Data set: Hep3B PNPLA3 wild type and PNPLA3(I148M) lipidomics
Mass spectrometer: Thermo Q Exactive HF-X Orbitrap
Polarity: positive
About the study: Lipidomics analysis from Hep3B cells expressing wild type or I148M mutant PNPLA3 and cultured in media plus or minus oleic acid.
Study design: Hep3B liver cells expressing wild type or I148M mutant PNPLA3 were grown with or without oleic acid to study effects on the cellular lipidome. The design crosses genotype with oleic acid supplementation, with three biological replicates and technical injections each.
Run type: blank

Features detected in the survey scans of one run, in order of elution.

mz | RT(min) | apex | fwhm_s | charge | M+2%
320.0469 | 0.04 | 5.8e5 | 15 | - | -
319.0447 | 0.04 | 5.6e5 | 15 | - | -
331.0312 | 0.04 | 3.5e5 | 14 | - | -
305.0279 | 0.04 | 2.9e5 | 14 | - | -
338.0392 | 0.04 | 1.7e5 | 15 | - | -
321.0471 | 0.05 | 5.1e5 | 15 | - | -
307.0312 | 0.05 | 2.2e5 | 12 | - | -
336.0468 | 0.05 | 1.5e5 | 15 | - | -
351.0703 | 0.07 | 5.0e5 | 16 | - | -
389.1045 | 0.07 | 4.8e5 | 12 | - | -
388.1023 | 0.07 | 4.2e5 | 13 | - | -
334.0619 | 0.07 | 4.1e5 | 15 | - | -
320.0357 | 0.07 | 3.8e5 | 16 | - | -
310.0437 | 0.07 | 1.8e5 | 15 | - | -
404.1205 | 0.07 | 1.6e5 | 8 | - | -
334.0426 | 0.07 | 1.5e5 | 14 | - | -
319.0335 | 0.08 | 4.3e5 | 16 | - | -
390.1045 | 0.08 | 3.5e5 | 12 | - | -
347.0481 | 0.08 | 3.2e5 | 14 | - | -
402.1181 | 0.08 | 1.8e5 | 12 | - | -
314.2322 | 0.08 | 1.8e5 | 16 | - | -
316.2116 | 0.08 | 1.6e5 | 20 | - | -
311.0459 | 0.08 | 1.6e5 | 16 | - | -
340.0416 | 0.08 | 1.5e5 | 14 | - | -
418.1362 | 0.08 | 1.4e5 | 10 | - | -
302.1960 | 0.08 | 1.4e5 | 19 | - | -
302.2324 | 0.10 | 1.9e5 | 13 | - | -
336.0710 | 0.10 | 1.4e5 | 15 | - | -
321.0355 | 0.12 | 3.0e5 | 16 | - | -
358.0623 | 0.15 | 2.4e5 | 16 | - | -
304.1752 | 0.15 | 1.9e5 | 83 | - | -
335.0463 | 0.17 | 1.6e5 | 15 | - | -
352.0730 | 0.18 | 5.3e5 | 16 | - | -
201.0021 | 0.18 | 4.5e5 | 11 | - | -
262.0066 | 0.21 | 1.9e5 | 10 | - | -
216.1594 | 0.24 | 3.6e5 | 5 | - | -
289.0175 | 0.24 | 1.6e5 | 8 | - | -
202.1801 | 0.26 | 5.1e5 | 5 | - | -
251.1322 | 0.26 | 2.4e5 | 4 | - | -
226.9514 | 0.26 | 1.9e5 | 5 | - | -
509.4308 | 0.28 | 6.4e5 | 4 | 1 | -
696.4373 | 0.28 | 4.1e5 | 7 | - | -
241.2034 | 0.28 | 3.7e5 | 3 | - | -
423.2745 | 0.28 | 3.0e5 | 3 | - | -
489.3143 | 0.28 | 2.8e5 | 4 | - | -
495.4150 | 0.28 | 2.7e5 | 4 | - | -
740.4632 | 0.28 | 2.2e5 | 4 | - | -
511.3272 | 0.28 | 1.9e5 | 5 | - | -
467.3009 | 0.28 | 1.8e5 | 4 | - | -
490.2854 | 0.28 | 1.8e5 | 5 | - | -
533.3408 | 0.28 | 1.6e5 | 5 | - | -
784.4890 | 0.28 | 1.4e5 | 5 | - | -
371.2271 | 0.29 | 7.2e5 | 4 | - | -
652.4110 | 0.29 | 5.8e5 | 5 | 1 | -
284.2066 | 0.29 | 5.3e5 | 5 | - | -
415.2531 | 0.29 | 4.8e5 | 4 | - | -
277.1046 | 0.29 | 4.5e5 | 4 | - | -
211.1440 | 0.29 | 4.2e5 | 5 | - | -
321.1307 | 0.29 | 3.4e5 | 3 | - | -
445.2877 | 0.29 | 2.7e5 | 4 | - | -
275.1099 | 0.29 | 2.7e5 | 4 | - | -
233.0782 | 0.29 | 2.5e5 | 5 | - | -
319.1361 | 0.29 | 2.5e5 | 4 | - | -
402.2334 | 0.29 | 2.1e5 | 4 | - | -
252.2069 | 0.29 | 2.0e5 | 4 | - | -
401.2613 | 0.29 | 2.0e5 | 4 | - | -
214.0719 | 0.29 | 1.9e5 | 7 | - | -
446.2595 | 0.29 | 1.8e5 | 4 | - | -
314.1805 | 0.29 | 1.7e5 | 5 | - | -
430.2643 | 0.29 | 1.7e5 | 5 | - | -
474.2905 | 0.29 | 1.4e5 | 5 | - | -
332.1383 | 0.31 | 7.4e5 | 4 | - | -
266.2225 | 0.31 | 5.4e5 | 4 | - | -
212.1490 | 0.31 | 5.0e5 | 5 | - | -
304.1071 | 0.31 | 4.5e5 | 3 | - | -
240.1805 | 0.31 | 3.2e5 | 6 | - | -
314.2172 | 0.31 | 2.8e5 | 4 | - | -
328.2327 | 0.31 | 2.7e5 | 4 | - | -
358.2433 | 0.31 | 2.6e5 | 3 | - | -
498.4007 | 0.31 | 2.6e5 | 6 | - | -
606.2965 | 0.31 | 2.4e5 | 4 | - | -
360.1695 | 0.31 | 2.3e5 | 4 | - | -
298.1857 | 0.31 | 1.9e5 | 4 | - | -
342.2119 | 0.31 | 1.6e5 | 4 | - | -
328.1959 | 0.31 | 1.6e5 | 3 | - | -
249.1571 | 0.32 | 7.5e5 | 3 | - | -
470.3694 | 0.32 | 4.5e5 | 4 | - | -
444.2436 | 0.32 | 4.4e5 | 5 | - | -
436.9540 | 0.32 | 4.1e5 | 5 | - | -
272.2331 | 0.32 | 2.6e5 | 4 | - | -
342.2635 | 0.32 | 2.1e5 | 14 | - | -
271.2126 | 0.32 | 1.9e5 | 4 | - | -
242.0456 | 0.32 | 1.5e5 | 6 | - | -
246.1012 | 0.34 | 2.0e5 | 8 | - | -
228.0074 | 0.35 | 3.8e5 | 8 | - | -
464.9853 | 0.35 | 2.9e5 | 6 | - | -
232.1906 | 0.35 | 1.6e5 | 9 | - | -
243.2065 | 0.37 | 1.7e5 | 7 | - | -
356.2790 | 0.40 | 6.7e5 | 5 | 1 | -
230.1752 | 0.40 | 4.1e5 | 14 | - | -
